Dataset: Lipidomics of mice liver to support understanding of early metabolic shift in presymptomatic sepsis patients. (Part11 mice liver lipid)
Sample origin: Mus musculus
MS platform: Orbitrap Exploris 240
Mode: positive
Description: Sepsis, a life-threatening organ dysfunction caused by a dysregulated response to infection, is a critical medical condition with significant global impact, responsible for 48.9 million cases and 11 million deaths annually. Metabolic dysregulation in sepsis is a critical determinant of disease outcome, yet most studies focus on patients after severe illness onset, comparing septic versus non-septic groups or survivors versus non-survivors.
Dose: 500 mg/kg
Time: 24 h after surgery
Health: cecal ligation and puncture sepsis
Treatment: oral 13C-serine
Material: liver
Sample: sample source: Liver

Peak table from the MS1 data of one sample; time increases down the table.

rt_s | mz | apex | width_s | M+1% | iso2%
480 | 680.523 | 6.8e5 | 7 | - | -
481 | 854.248 | 3.2e6 | 5 | - | -
481 | 816.214 | 3.0e6 | 10 | - | -
481 | 892.232 | 2.8e6 | 8 | 80 | 50
481 | 938.286 | 2.6e6 | 8 | 91 | 91
481 | 225.043 | 2.1e6 | 8 | - | -
481 | 231.071 | 1.9e6 | 8 | - | -
481 | 879.282 | 1.9e6 | 7 | - | -
481 | 231.321 | 1.4e6 | 8 | - | -
481 | 231.571 | 1.4e6 | 8 | - | -
481 | 415.036 | 1.4e6 | 7 | - | -
481 | 792.551 | 1.1e6 | 6 | - | -
481 | 227.452 | 9.2e5 | 8 | - | -
481 | 951.283 | 3.7e6 | 8 | - | -
481 | 268.978 | 3.3e6 | 8 | - | -
481 | 965.297 | 2.5e6 | 10 | - | -
481 | 950.284 | 1.9e6 | 9 | - | -
481 | 834.224 | 1.8e6 | 10 | - | -
481 | 227.022 | 1.3e6 | 8 | - | -
481 | 925.080 | 1.2e6 | 5 | - | -
481 | 341.018 | 9.5e5 | 9 | - | -
481 | 357.067 | 9.2e5 | 9 | - | -
481 | 248.059 | 8.8e5 | 8 | - | -
481 | 1164.137 | 7.9e5 | 7 | - | -
481 | 747.171 | 7.4e5 | 6 | - | -
481 | 283.030 | 5.8e5 | 7 | - | -
482 | 925.114 | 2.7e6 | 8 | 89 | 56
482 | 371.101 | 2.5e6 | 7 | - | -
482 | 308.025 | 1.9e6 | 8 | - | -
482 | 818.211 | 1.9e6 | 6 | 45 | -
482 | 429.089 | 1.8e6 | 8 | - | -
482 | 907.316 | 1.2e6 | 5 | - | -
482 | 784.537 | 1.2e6 | 3 | - | -
482 | 656.123 | 1.1e6 | 5 | - | -
482 | 231.820 | 7.9e5 | 9 | - | -
482 | 850.488 | 6.6e5 | 10 | - | -
483 | 299.062 | 4.0e6 | 8 | 23 | -
483 | 653.125 | 2.9e6 | 9 | 57 | 52
483 | 285.010 | 2.8e6 | 9 | - | -
483 | 833.224 | 2.1e6 | 8 | - | -
483 | 445.120 | 1.6e6 | 8 | - | -
483 | 231.563 | 1.0e6 | 10 | - | -
483 | 959.297 | 1.0e6 | 8 | - | -
483 | 227.448 | 8.3e5 | 5 | - | -
483 | 878.283 | 2.8e6 | 8 | - | -
483 | 835.223 | 1.3e6 | 10 | - | -
483 | 519.139 | 8.0e5 | 5 | - | -
484 | 203.086 | 3.7e6 | 11 | - | -
484 | 356.070 | 1.5e6 | 8 | - | -
484 | 893.238 | 1.5e6 | 3 | - | -
484 | 906.313 | 1.0e6 | 7 | - | -
484 | 911.219 | 9.1e5 | 7 | - | -
485 | 778.537 | 1.2e6 | 10 | - | -
485 | 892.295 | 8.8e5 | 5 | - | -
485 | 906.606 | 8.2e5 | 8 | - | -
485 | 781.555 | 1.2e6 | 5 | - | -
485 | 839.628 | 9.8e5 | 10 | - | -
485 | 744.552 | 5.8e5 | 4 | - | -
486 | 804.487 | 1.7e6 | 10 | 42 | -
487 | 836.221 | 7.5e5 | 5 | - | -
487 | 878.156 | 5.3e5 | 8 | - | -
487 | 775.594 | 2.3e6 | 9 | 47 | -
487 | 822.191 | 6.6e5 | 8 | - | -
487 | 907.611 | 5.1e5 | 5 | - | -
487 | 872.471 | 4.6e5 | 3 | - | -
487 | 818.565 | 4.1e5 | 5 | - | -
487 | 748.151 | 3.7e5 | 7 | - | -
488 | 834.599 | 3.2e6 | 9 | - | -
488 | 886.257 | 7.5e5 | 7 | - | -
488 | 791.572 | 6.4e5 | 5 | - | -
488 | 899.273 | 6.1e5 | 8 | - | -
488 | 836.608 | 5.5e5 | 7 | - | -
488 | 995.603 | 4.4e5 | 3 | 86 | -
488 | 752.607 | 3.2e6 | 7 | - | -
488 | 867.247 | 9.0e5 | 6 | - | -
488 | 762.198 | 4.5e5 | 6 | - | -
489 | 745.153 | 1.7e6 | 6 | 72 | 60
489 | 861.182 | 1.1e6 | 10 | 58 | -
489 | 866.245 | 9.1e5 | 7 | - | -
489 | 649.475 | 6.3e5 | 7 | - | -
489 | 848.553 | 5.1e5 | 9 | - | -
489 | 274.274 | 3.3e5 | 8 | - | -
490 | 878.241 | 1.6e6 | 6 | - | -
490 | 913.291 | 1.4e6 | 10 | - | -
490 | 1482.055 | 1.2e6 | 7 | 103 | 64
490 | 575.504 | 4.5e5 | 7 | - | -
490 | 484.385 | 3.1e5 | 11 | - | -
490 | 840.587 | 2.9e5 | 7 | - | -
490 | 1432.037 | 1.5e6 | 7 | 106 | -
490 | 879.243 | 1.5e6 | 8 | - | -
490 | 877.156 | 9.4e5 | 10 | - | -
490 | 789.611 | 7.7e5 | 10 | 56 | -
490 | 868.244 | 6.5e5 | 7 | 59 | -
490 | 846.541 | 6.1e5 | 10 | 66 | -
490 | 826.597 | 4.0e5 | 8 | 78 | -
490 | 304.300 | 3.3e5 | 4 | - | -
490 | 727.144 | 3.3e5 | 6 | - | -
490 | 718.487 | 3.2e5 | 5 | - | -
491 | 832.581 | 1.9e6 | 10 | 61 | -
491 | 754.474 | 8.9e5 | 10 | 44 | -
